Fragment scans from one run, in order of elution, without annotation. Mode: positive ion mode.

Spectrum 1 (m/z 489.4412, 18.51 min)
peakList = [(111.047, 4), (116.068, 7), (127.069, 5), (127.124, 5), (154.093, 6), (161.134, 4), (177.047, 5), (201.094, 4), (217.082, 5), (231.044, 5), (231.162, 6), (243.104, 6), (244.103, 5), (249.128, 5), (256.116, 5), (259.042, 4), (265.085, 5), (268.117, 4), (275.112, 5), (289.131, 4), (291.302, 4), (339.012, 5), (361.118, 4), (369.286, 5), (426.344, 9), (444.354, 100), (445.353, 25), (446.346, 24)]

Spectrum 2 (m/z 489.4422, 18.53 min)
peakList = [(112.110, 5), (123.039, 6), (133.087, 7), (148.063, 5), (181.066, 8), (197.054, 7), (209.006, 5), (213.122, 7), (223.133, 6), (236.067, 6), (253.065, 5), (257.113, 6), (259.077, 5), (263.016, 7), (289.176, 5), (295.046, 6), (295.162, 7), (318.043, 5), (323.035, 6), (362.159, 6), (378.979, 5), (414.395, 5), (426.344, 7), (444.351, 100), (445.177, 5), (445.349, 32), (446.351, 16), (447.341, 5)]

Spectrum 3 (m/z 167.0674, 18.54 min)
peakList = [(116.004, 16), (133.012, 46), (134.012, 16), (139.123, 13), (140.035, 13), (151.023, 100)]

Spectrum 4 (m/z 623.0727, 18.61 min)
peakList = [(269.937, 5), (274.932, 5), (289.945, 10), (331.955, 11), (333.951, 5), (351.962, 10), (352.945, 4), (353.958, 6), (373.964, 5), (391.974, 5), (393.973, 24), (395.967, 5), (413.976, 16), (415.973, 15), (416.962, 5), (455.989, 20), (457.983, 7), (475.995, 25), (477.990, 42), (540.006, 100), (541.008, 15), (558.016, 32), (559.018, 4)]

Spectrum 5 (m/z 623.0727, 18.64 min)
peakList = [(125.991, 4), (287.944, 5), (289.939, 5), (290.930, 4), (291.937, 4), (309.951, 4), (329.958, 6), (331.956, 10), (333.951, 4), (349.964, 4), (351.962, 9), (353.956, 4), (373.965, 5), (393.972, 24), (395.970, 4), (413.978, 15), (415.974, 13), (455.987, 20), (457.987, 8), (475.993, 28), (477.990, 43), (540.006, 100), (541.012, 13), (558.018, 31), (559.018, 4)]

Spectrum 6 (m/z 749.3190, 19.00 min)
peakList = [(135.117, 36), (209.126, 33), (223.095, 35), (249.013, 37), (251.117, 52), (279.137, 36), (279.988, 41), (310.345, 37), (358.128, 38), (427.321, 41), (445.218, 42), (467.212, 34), (475.312, 34), (491.137, 40), (506.152, 33), (507.117, 48), (525.278, 42), (532.156, 39), (542.233, 34), (567.244, 36), (613.239, 36), (638.210, 34), (657.240, 35), (657.274, 52), (659.263, 100), (660.238, 49), (660.301, 35), (703.272, 95)]

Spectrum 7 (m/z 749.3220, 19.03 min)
peakList = [(107.087, 59), (108.056, 62), (130.056, 80), (136.075, 65), (156.132, 69), (179.086, 58), (193.083, 73), (197.124, 84), (218.072, 87), (226.077, 60), (239.067, 65), (246.001, 66), (263.121, 79), (287.206, 62), (293.139, 71), (295.209, 62), (317.153, 79), (326.047, 90), (342.023, 65), (353.229, 60), (354.206, 59), (428.326, 71), (569.273, 86), (624.409, 65), (659.277, 100), (703.235, 94), (703.274, 60), (730.437, 62)]

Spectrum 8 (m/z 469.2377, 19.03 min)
peakList = [(111.077, 66), (116.080, 86), (140.064, 78), (165.063, 80), (188.087, 88), (192.054, 56), (202.145, 60), (210.111, 61), (225.154, 63), (226.124, 69), (230.083, 59), (231.167, 63), (246.020, 59), (251.089, 61), (275.027, 56), (281.035, 63), (305.028, 80), (308.094, 66), (326.217, 57), (327.139, 87), (351.019, 63), (365.234, 66), (370.314, 64), (385.282, 75), (406.303, 73), (411.056, 62), (421.149, 67), (467.222, 100)]

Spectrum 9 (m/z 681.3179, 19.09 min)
peakList = [(164.927, 16), (173.079, 25), (193.114, 13), (197.085, 12), (247.144, 15), (259.193, 11), (265.008, 11), (273.000, 12), (274.104, 13), (284.164, 14), (321.241, 21), (323.149, 11), (325.102, 13), (327.075, 14), (336.197, 12), (337.238, 18), (344.067, 13), (350.044, 11), (351.205, 14), (509.232, 13), (537.487, 24), (545.276, 22), (589.246, 16), (591.273, 100), (592.288, 28), (623.033, 14), (635.265, 50), (637.296, 15)]

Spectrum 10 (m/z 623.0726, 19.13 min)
peakList = [(247.931, 4), (269.936, 6), (274.933, 5), (287.947, 5), (289.941, 6), (290.924, 6), (291.941, 5), (311.950, 4), (329.961, 5), (331.953, 14), (333.950, 8), (349.961, 4), (351.959, 11), (353.951, 5), (371.962, 5), (393.972, 23), (395.966, 5), (413.976, 19), (415.972, 14), (455.989, 20), (457.984, 8), (475.993, 31), (477.987, 45), (478.987, 8), (540.007, 100), (541.013, 12), (558.018, 33), (559.012, 4)]

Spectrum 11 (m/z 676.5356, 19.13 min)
peakList = [(95.082, 7), (118.088, 8), (123.045, 8), (125.056, 8), (149.131, 8), (160.092, 7), (173.080, 9), (206.176, 7), (211.042, 7), (248.020, 7), (252.095, 9), (264.128, 8), (282.068, 6), (287.156, 11), (292.049, 6), (299.266, 7), (321.164, 9), (325.122, 7), (409.232, 6), (420.165, 7), (423.060, 10), (461.047, 8), (463.211, 7), (535.474, 100), (536.469, 14), (537.476, 10), (591.293, 9), (674.228, 6)]

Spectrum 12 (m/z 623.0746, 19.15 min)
peakList = [(245.939, 4), (267.945, 5), (269.940, 6), (287.949, 6), (289.944, 12), (290.928, 5), (309.951, 4), (311.948, 5), (329.961, 6), (331.954, 13), (333.953, 6), (351.961, 11), (373.969, 6), (393.971, 25), (395.968, 5), (413.977, 17), (415.973, 13), (455.987, 26), (456.988, 4), (457.986, 7), (475.994, 25), (477.992, 52), (478.993, 6), (540.007, 100), (541.008, 8), (558.015, 43)]

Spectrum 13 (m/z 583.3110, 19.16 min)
peakList = [(197.070, 26), (205.118, 27), (227.144, 25), (245.066, 25), (263.153, 24), (269.129, 37), (272.145, 25), (280.266, 28), (286.202, 24), (288.168, 30), (290.095, 31), (297.130, 51), (310.315, 47), (355.255, 25), (356.924, 24), (404.224, 28), (416.957, 26), (432.155, 27), (455.975, 28), (468.387, 24), (476.069, 28), (498.227, 27), (515.312, 26), (537.277, 34), (538.024, 29), (558.022, 100), (580.351, 40), (581.300, 28)]

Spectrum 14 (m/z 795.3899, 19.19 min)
peakList = [(95.083, 29), (115.070, 23), (129.071, 23), (140.072, 25), (173.090, 23), (184.073, 32), (192.006, 24), (264.018, 30), (287.158, 45), (288.149, 30), (292.221, 34), (321.219, 25), (405.144, 24), (417.231, 23), (424.130, 23), (464.172, 24), (499.208, 23), (509.130, 26), (555.229, 28), (587.165, 23), (613.335, 24), (655.318, 25), (660.319, 24), (705.334, 82), (706.364, 37), (707.363, 29), (749.340, 100), (793.498, 23)]

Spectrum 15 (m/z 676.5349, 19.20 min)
peakList = [(121.101, 6), (127.136, 7), (151.016, 7), (174.089, 6), (175.134, 10), (209.057, 5), (211.200, 10), (233.223, 7), (266.260, 5), (279.127, 5), (286.073, 8), (294.282, 9), (297.127, 6), (319.224, 8), (321.131, 6), (326.273, 5), (338.106, 5), (349.288, 5), (352.132, 6), (355.132, 5), (377.169, 6), (383.170, 7), (455.146, 5), (477.209, 5), (514.345, 6), (535.474, 100), (536.475, 41), (614.341, 6)]

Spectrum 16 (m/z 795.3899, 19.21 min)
peakList = [(140.070, 69), (177.169, 37), (179.105, 44), (180.170, 40), (181.084, 38), (217.100, 36), (229.052, 38), (267.113, 58), (284.997, 54), (350.132, 39), (355.021, 47), (355.090, 42), (387.227, 36), (397.155, 40), (437.047, 39), (445.065, 38), (484.921, 36), (489.201, 37), (529.148, 40), (536.253, 37), (539.282, 44), (601.416, 48), (679.462, 37), (703.315, 42), (705.348, 100), (706.376, 47), (749.323, 81), (793.480, 44)]

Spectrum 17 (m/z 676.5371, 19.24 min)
peakList = [(99.083, 11), (101.081, 7), (109.099, 8), (115.081, 17), (123.042, 11), (123.121, 8), (152.063, 8), (154.082, 10), (157.088, 7), (173.012, 8), (193.082, 7), (212.208, 12), (233.224, 11), (237.108, 12), (245.003, 7), (287.147, 11), (301.995, 8), (305.168, 7), (315.135, 7), (325.278, 8), (346.060, 9), (349.193, 7), (404.962, 7), (535.471, 100), (536.475, 48), (537.486, 8), (630.344, 7), (663.456, 7)]

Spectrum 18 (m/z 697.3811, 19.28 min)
peakList = [(152.068, 49), (174.931, 48), (182.016, 48), (197.092, 59), (211.199, 48), (215.090, 67), (231.063, 74), (238.006, 57), (249.067, 87), (263.977, 49), (321.129, 46), (325.325, 52), (331.986, 72), (351.210, 100), (351.263, 60), (355.124, 50), (372.142, 99), (382.128, 50), (402.220, 52), (426.206, 71), (521.211, 48), (535.488, 55), (557.471, 48), (563.429, 48), (575.415, 48), (628.909, 48), (664.213, 64), (695.296, 67)]

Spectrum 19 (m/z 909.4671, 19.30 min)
peakList = [(116.076, 89), (121.064, 58), (202.948, 62), (229.048, 59), (231.169, 78), (245.039, 70), (258.004, 59), (265.178, 59), (284.992, 71), (310.214, 68), (360.019, 67), (386.149, 86), (417.047, 69), (433.438, 63), (513.276, 94), (543.319, 100), (544.120, 59), (575.322, 80), (595.281, 65), (622.977, 92), (737.490, 62), (756.524, 68), (819.408, 62), (828.090, 71), (831.535, 73), (863.392, 87), (873.031, 80), (906.285, 68)]

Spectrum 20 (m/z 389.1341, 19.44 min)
peakList = [(141.047, 5), (155.091, 6), (164.994, 7), (168.049, 6), (172.096, 5), (184.036, 8), (202.063, 7), (207.032, 15), (208.062, 7), (223.068, 13), (224.067, 20), (225.044, 100), (226.043, 12), (227.024, 22), (228.015, 10), (229.046, 6), (232.078, 6), (247.206, 7), (262.078, 6), (265.017, 6), (283.029, 7), (285.016, 10), (288.161, 5), (290.048, 7), (299.062, 34), (302.067, 8), (318.219, 6), (326.898, 6)]

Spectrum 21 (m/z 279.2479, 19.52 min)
peakList = [(105.068, 9), (121.099, 7), (144.083, 6), (148.056, 8), (149.022, 100), (150.021, 11), (166.106, 7), (187.088, 6), (196.058, 25), (197.121, 8), (198.101, 8), (202.047, 9), (204.107, 9), (207.052, 7), (211.114, 7), (213.081, 5), (235.175, 6), (251.103, 6), (253.153, 6), (259.048, 7)]

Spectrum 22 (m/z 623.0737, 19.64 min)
peakList = [(245.936, 4), (287.954, 4), (289.942, 7), (290.928, 7), (291.940, 4), (329.958, 6), (331.954, 10), (351.962, 11), (352.943, 6), (353.953, 7), (373.966, 6), (393.970, 21), (413.976, 16), (414.971, 4), (415.975, 14), (455.986, 19), (457.988, 7), (475.994, 23), (477.990, 34), (478.980, 5), (540.006, 100), (541.008, 13), (558.019, 35), (559.010, 5)]

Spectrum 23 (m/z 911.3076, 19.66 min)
peakList = [(106.970, 7), (147.098, 15), (182.046, 6), (233.172, 8), (257.131, 6), (263.051, 7), (280.065, 7), (286.147, 6), (297.117, 7), (351.214, 6), (355.067, 6), (374.111, 6), (402.031, 8), (428.086, 6), (460.019, 6), (493.013, 6), (554.008, 100), (554.101, 8), (555.009, 20), (556.005, 11), (598.028, 8), (614.151, 6), (694.066, 7), (831.554, 7), (907.772, 6), (909.383, 10), (909.568, 13), (909.641, 7)]

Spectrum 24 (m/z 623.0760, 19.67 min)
peakList = [(125.990, 7), (269.937, 5), (287.948, 6), (289.940, 7), (290.928, 6), (329.960, 6), (331.954, 9), (351.960, 9), (352.944, 5), (353.957, 5), (373.965, 5), (393.970, 25), (413.978, 19), (415.972, 14), (416.965, 6), (455.986, 21), (457.979, 5), (475.994, 20), (477.993, 35), (540.005, 100), (541.011, 13), (558.017, 35), (559.021, 5)]

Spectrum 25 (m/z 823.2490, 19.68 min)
peakList = [(103.074, 7), (147.101, 7), (162.974, 6), (172.015, 8), (173.076, 16), (250.042, 6), (256.963, 7), (293.075, 8), (300.934, 7), (317.204, 6), (325.199, 9), (333.193, 6), (357.004, 7), (367.002, 6), (371.175, 6), (441.025, 7), (469.111, 6), (536.241, 6), (554.012, 100), (555.010, 28), (556.001, 7), (557.279, 7), (575.504, 7), (686.088, 7), (796.858, 10), (820.406, 13), (821.354, 9), (821.409, 17)]

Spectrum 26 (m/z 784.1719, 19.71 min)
peakList = [(97.026, 100), (111.041, 57), (112.047, 76), (123.042, 58), (125.056, 47), (154.971, 48), (156.072, 74), (156.090, 65), (185.079, 75), (189.053, 95), (217.106, 45), (228.024, 46), (229.103, 61), (307.230, 49), (321.120, 58), (342.950, 48), (469.352, 66), (472.223, 47), (510.090, 51), (525.149, 51), (533.469, 45), (554.012, 89), (555.011, 67), (555.997, 62), (654.308, 51), (781.389, 54), (781.505, 49), (782.326, 60)]

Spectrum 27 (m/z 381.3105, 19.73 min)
peakList = [(112.075, 30), (117.057, 9), (126.092, 23), (133.084, 9), (151.134, 7), (154.082, 8), (165.005, 9), (178.120, 7), (180.094, 11), (182.120, 8), (183.104, 8), (225.162, 8), (234.111, 22), (236.132, 11), (259.238, 7), (265.157, 9), (268.132, 8), (273.141, 7), (282.293, 7), (290.278, 8), (291.174, 52), (308.248, 8), (318.053, 7), (322.217, 11), (323.201, 7), (336.104, 8), (336.229, 100), (337.232, 18)]

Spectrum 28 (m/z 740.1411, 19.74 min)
peakList = [(115.092, 48), (131.009, 27), (138.088, 26), (141.055, 43), (145.053, 31), (155.068, 34), (175.125, 34), (180.070, 30), (185.082, 97), (197.079, 25), (200.105, 26), (202.076, 41), (237.907, 34), (239.095, 25), (242.138, 100), (282.048, 26), (293.129, 27), (370.093, 27), (409.223, 34), (431.312, 29), (500.125, 32), (538.221, 28), (551.370, 32), (555.000, 45), (694.456, 28), (721.581, 27), (737.436, 28), (737.488, 72)]

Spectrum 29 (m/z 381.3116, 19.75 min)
peakList = [(112.077, 16), (123.079, 9), (126.091, 20), (137.061, 7), (157.133, 14), (179.066, 11), (180.103, 40), (206.083, 14), (206.118, 15), (213.163, 8), (218.113, 7), (225.162, 14), (226.156, 9), (234.114, 35), (236.121, 10), (237.141, 8), (258.085, 8), (279.159, 8), (291.088, 8), (291.170, 50), (292.183, 13), (293.215, 8), (308.239, 11), (322.211, 11), (336.230, 100), (337.225, 19), (352.247, 7), (379.167, 10)]

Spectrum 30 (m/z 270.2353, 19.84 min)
peakList = [(98.061, 16), (99.069, 9), (107.057, 7), (108.083, 6), (117.068, 9), (138.096, 6), (140.111, 10), (146.094, 7), (148.077, 7), (150.104, 7), (153.004, 7), (166.087, 6), (167.120, 24), (168.098, 20), (169.088, 9), (183.093, 6), (207.147, 15), (209.084, 6), (209.159, 6), (210.110, 8), (214.092, 7), (219.145, 6), (224.129, 7), (224.163, 7), (225.114, 6), (225.161, 100), (226.147, 20), (227.148, 6)]

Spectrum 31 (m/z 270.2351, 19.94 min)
peakList = [(95.054, 8), (98.059, 14), (112.077, 7), (117.060, 6), (126.095, 7), (137.084, 7), (140.099, 15), (144.005, 8), (148.120, 7), (151.074, 7), (151.114, 8), (165.021, 7), (167.068, 7), (167.116, 37), (168.101, 24), (169.086, 10), (181.141, 6), (198.095, 7), (207.145, 19), (208.149, 9), (212.122, 7), (213.096, 9), (223.142, 7), (224.131, 17), (225.160, 100), (226.146, 41), (231.117, 7), (232.124, 7)]

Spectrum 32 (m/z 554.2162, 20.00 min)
peakList = [(136.901, 9), (209.078, 7), (222.006, 8), (223.061, 75), (224.065, 18), (225.044, 60), (226.039, 9), (253.125, 12), (281.051, 30), (283.023, 15), (283.306, 8), (285.008, 46), (286.005, 8), (299.062, 100), (300.056, 16), (301.062, 14), (303.019, 13), (341.033, 10), (355.072, 66), (356.069, 42), (357.072, 16), (358.064, 8), (371.104, 18), (373.112, 7), (405.186, 7), (551.629, 37), (551.712, 10), (552.178, 13)]

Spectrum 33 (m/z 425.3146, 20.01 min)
peakList = [(111.051, 41), (115.074, 28), (121.059, 35), (123.044, 68), (133.032, 33), (133.085, 49), (134.028, 28), (149.021, 28), (158.112, 31), (162.038, 30), (163.067, 30), (164.074, 28), (176.071, 43), (181.091, 33), (182.049, 35), (217.081, 30), (218.912, 29), (219.134, 37), (237.111, 47), (237.162, 35), (239.157, 31), (245.118, 29), (278.138, 33), (298.164, 100), (299.171, 32), (336.239, 28), (391.305, 29), (402.159, 29)]

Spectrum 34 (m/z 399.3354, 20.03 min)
peakList = [(132.985, 20), (139.075, 20), (144.045, 22), (148.972, 17), (159.075, 19), (165.065, 21), (168.980, 20), (174.071, 17), (197.175, 17), (210.012, 18), (217.154, 19), (222.020, 52), (227.040, 18), (234.115, 41), (239.156, 20), (252.047, 18), (259.127, 17), (261.202, 17), (263.198, 23), (283.262, 17), (291.164, 61), (293.174, 19), (325.154, 18), (331.168, 28), (336.218, 100), (336.237, 87), (337.238, 60), (350.133, 27)]

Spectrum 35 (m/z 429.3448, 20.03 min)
peakList = [(107.109, 23), (116.996, 28), (118.090, 31), (139.117, 28), (154.980, 21), (158.965, 43), (165.120, 23), (167.067, 24), (174.996, 23), (192.992, 28), (197.073, 22), (203.054, 22), (217.090, 21), (222.016, 21), (225.991, 24), (226.962, 22), (233.027, 31), (238.120, 27), (278.038, 28), (293.151, 25), (295.081, 25), (298.159, 42), (301.980, 28), (315.120, 34), (344.117, 26), (385.178, 24), (385.213, 26), (427.298, 100)]

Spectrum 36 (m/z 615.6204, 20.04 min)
peakList = [(133.089, 32), (167.033, 25), (185.094, 28), (197.077, 43), (204.989, 28), (216.920, 100), (221.003, 23), (226.950, 32), (284.993, 27), (290.948, 22), (309.168, 30), (334.032, 36), (352.182, 25), (367.102, 25), (369.134, 30), (369.165, 30), (376.231, 23), (379.049, 29), (389.259, 29), (401.983, 26), (432.026, 30), (476.122, 23), (481.026, 24), (547.043, 23), (583.379, 24), (612.759, 25), (613.268, 22), (613.554, 24)]

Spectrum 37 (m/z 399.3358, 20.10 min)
peakList = [(132.986, 41), (135.005, 39), (145.020, 43), (169.087, 42), (183.053, 35), (189.149, 31), (192.020, 43), (196.981, 31), (203.021, 36), (217.040, 64), (222.989, 32), (233.079, 33), (244.076, 41), (247.990, 64), (265.971, 50), (271.115, 36), (284.995, 53), (285.087, 32), (291.179, 56), (293.151, 38), (299.114, 30), (305.261, 37), (336.193, 40), (336.235, 100), (341.214, 38), (347.091, 35), (357.263, 34), (358.205, 37)]

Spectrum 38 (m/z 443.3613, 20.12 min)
peakList = [(123.082, 38), (128.958, 40), (130.103, 33), (131.005, 55), (158.965, 40), (161.016, 34), (186.121, 32), (189.073, 31), (196.028, 41), (203.072, 40), (210.128, 32), (216.926, 31), (233.033, 30), (233.108, 34), (247.003, 34), (250.963, 34), (251.026, 49), (254.978, 39), (271.203, 29), (289.140, 31), (294.193, 33), (295.095, 36), (313.104, 32), (317.217, 34), (358.138, 30), (375.165, 31), (407.159, 30), (441.316, 100)]

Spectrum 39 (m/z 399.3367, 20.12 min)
peakList = [(109.100, 100), (116.992, 92), (172.114, 82), (190.035, 71), (206.892, 71), (210.094, 72), (211.100, 100), (214.982, 71), (217.104, 70), (223.158, 68), (231.108, 67), (260.129, 70), (283.276, 94), (291.168, 71), (293.146, 81), (297.181, 87), (324.149, 73), (331.187, 78), (336.231, 92), (343.231, 82), (355.191, 78), (397.293, 87)]

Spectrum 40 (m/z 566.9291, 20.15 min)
peakList = [(122.000, 4), (131.008, 4), (158.964, 70), (159.967, 6), (187.102, 4), (215.138, 4), (226.952, 100), (227.951, 6), (229.025, 4), (243.140, 4), (248.000, 5), (255.108, 4), (272.054, 4), (281.302, 5), (282.277, 20), (285.121, 4), (299.310, 14), (310.273, 4), (310.316, 16), (311.144, 4), (313.968, 4), (361.183, 5), (362.928, 8), (365.988, 5), (451.259, 5), (452.275, 4), (544.861, 4), (564.369, 4)]

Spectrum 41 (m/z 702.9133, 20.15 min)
peakList = [(131.012, 6), (146.998, 5), (158.962, 26), (161.024, 4), (184.982, 7), (200.955, 7), (226.951, 100), (227.952, 6), (228.023, 3), (247.993, 4), (251.034, 8), (260.089, 4), (265.100, 3), (293.142, 4), (300.974, 4), (307.254, 4), (310.938, 4), (314.902, 4), (360.960, 4), (362.929, 11), (363.920, 7), (378.967, 4), (379.056, 4), (403.236, 3), (410.948, 4), (430.915, 8), (450.997, 4), (498.018, 4)]

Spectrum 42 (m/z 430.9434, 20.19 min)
peakList = [(131.009, 7), (133.069, 5), (158.964, 100), (161.030, 5), (171.063, 8), (172.973, 6), (213.095, 6), (222.167, 6), (226.952, 95), (247.999, 11), (261.114, 5), (290.167, 6), (291.129, 5), (322.245, 5), (349.241, 6), (387.193, 13), (389.099, 6), (428.300, 7), (429.326, 9)]

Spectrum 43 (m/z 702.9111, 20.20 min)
peakList = [(158.964, 20), (226.953, 100), (227.955, 2), (228.953, 2), (294.939, 5), (296.992, 3), (362.929, 13), (430.914, 6)]

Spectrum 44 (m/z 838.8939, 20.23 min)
peakList = [(158.965, 8), (216.921, 2), (226.951, 100), (227.960, 2), (251.037, 3), (294.939, 13), (354.900, 3), (362.926, 37), (430.912, 37), (431.928, 4), (498.894, 3), (566.902, 2)]

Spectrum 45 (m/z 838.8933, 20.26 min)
peakList = [(158.963, 9), (216.919, 3), (226.952, 100), (227.954, 2), (294.936, 10), (336.928, 2), (362.929, 36), (363.935, 2), (430.913, 35), (498.907, 6), (566.895, 4)]

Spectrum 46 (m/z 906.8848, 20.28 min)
peakList = [(158.966, 9), (226.951, 100), (227.953, 4), (294.940, 6), (336.932, 2), (362.925, 42), (363.934, 4), (420.892, 3), (430.914, 41), (431.922, 4), (498.899, 20), (566.893, 9), (634.869, 9)]

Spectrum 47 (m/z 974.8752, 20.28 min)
peakList = [(158.964, 6), (198.953, 2), (216.930, 3), (226.952, 77), (227.957, 4), (251.037, 4), (265.963, 3), (294.946, 11), (362.926, 53), (372.956, 3), (377.244, 4), (384.971, 2), (394.884, 3), (404.922, 3), (421.880, 2), (430.914, 100), (431.917, 10), (432.916, 9), (441.035, 2), (451.165, 3), (490.862, 3), (498.902, 17), (556.856, 3), (562.816, 2), (566.889, 24), (634.876, 13), (702.864, 9), (770.848, 4)]

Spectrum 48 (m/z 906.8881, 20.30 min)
peakList = [(158.964, 7), (161.014, 2), (216.924, 3), (218.926, 2), (226.950, 100), (251.036, 3), (294.938, 10), (362.926, 47), (420.889, 3), (430.913, 38), (498.899, 9), (566.900, 4), (634.899, 3)]

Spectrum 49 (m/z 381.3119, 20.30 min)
peakList = [(113.080, 6), (126.088, 16), (157.130, 13), (178.092, 17), (180.101, 20), (181.100, 6), (203.095, 7), (206.083, 7), (206.112, 8), (225.160, 14), (234.109, 30), (234.163, 7), (235.109, 9), (236.128, 22), (237.103, 6), (247.991, 11), (263.140, 15), (263.189, 8), (279.169, 30), (280.188, 7), (291.172, 95), (292.172, 12), (293.185, 15), (307.220, 7), (318.214, 7), (322.213, 15), (336.228, 100), (337.226, 11)]

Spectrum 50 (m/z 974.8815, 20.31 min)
peakList = [(133.059, 3), (158.963, 12), (226.949, 100), (228.966, 3), (268.966, 3), (294.939, 9), (299.187, 3), (338.906, 3), (352.905, 3), (362.925, 50), (377.251, 3), (379.909, 3), (423.173, 3), (428.937, 6), (430.912, 53), (472.901, 4), (498.905, 20), (502.943, 3), (566.889, 15), (568.904, 4), (577.233, 4), (634.871, 7), (640.822, 3), (702.862, 4), (703.863, 4), (770.859, 6), (794.061, 3), (930.246, 3)]

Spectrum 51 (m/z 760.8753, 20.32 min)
peakList = [(98.927, 2), (158.965, 15), (159.966, 4), (184.067, 3), (216.925, 49), (218.920, 17), (226.951, 100), (227.958, 3), (286.908, 4), (286.961, 4), (294.939, 4), (352.901, 13), (352.989, 3), (354.891, 5), (362.928, 9), (377.241, 4), (418.981, 3), (420.887, 17), (422.883, 6), (430.913, 12), (432.984, 3), (434.875, 2), (486.935, 2), (513.224, 3), (558.980, 3), (635.200, 3), (691.510, 3), (758.504, 4)]

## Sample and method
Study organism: Colostethus panamansis
Instrument: maXis
Sample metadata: extract: ethyl acetate; medium: R2A broth; setting: ventral skin
Study: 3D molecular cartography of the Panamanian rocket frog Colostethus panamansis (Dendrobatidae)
